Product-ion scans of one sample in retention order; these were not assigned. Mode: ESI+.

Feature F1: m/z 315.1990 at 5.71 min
moz = np.array([81.0702, 88.0394, 93.0700, 95.0493, 95.0857, 105.0701, 107.0857, 109.1013, 119.0858, 173.0788, 189.1640, 216.1706, 257.1291, 298.1373])
ab = np.array([70, 78, 65, 62, 95, 81, 59, 61, 85, 55, 54, 100, 60, 50])

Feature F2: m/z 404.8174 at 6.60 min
moz = np.array([81.0702, 93.0700, 105.0702, 107.0857, 109.0649, 119.0856, 133.1013, 135.0808, 170.1541, 198.1489, 210.1492, 341.1755, 369.1683, 387.1802])
ab = np.array([53, 51, 42, 62, 44, 58, 50, 41, 42, 48, 46, 53, 52, 100])

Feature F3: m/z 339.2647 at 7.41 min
moz = np.array([89.0599, 93.0701, 107.0858, 121.1012, 133.0861, 133.1012, 135.1170, 151.0967, 159.1171, 198.1570, 287.2009, 304.1632, 321.1707, 322.1725])
ab = np.array([72, 47, 60, 55, 45, 48, 47, 68, 46, 100, 76, 69, 81, 79])

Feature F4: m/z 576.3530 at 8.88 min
moz = np.array([86.0967, 104.1071, 132.1021, 576.3540])
ab = np.array([4, 100, 20, 55])

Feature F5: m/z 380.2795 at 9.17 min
moz = np.array([91.0543, 97.0649, 107.0856, 119.0857, 145.1014, 169.1012, 185.1328, 187.1120, 205.1226, 299.2005, 317.2116, 345.2065, 363.1783, 363.2171])
ab = np.array([54, 79, 54, 97, 60, 60, 57, 68, 100, 86, 70, 89, 63, 56])

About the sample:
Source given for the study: Ocean Environmental Samples
Instrument: Q Exactive
Method: Q Exactive
Title: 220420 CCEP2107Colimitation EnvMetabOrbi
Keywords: Ocean
Accession: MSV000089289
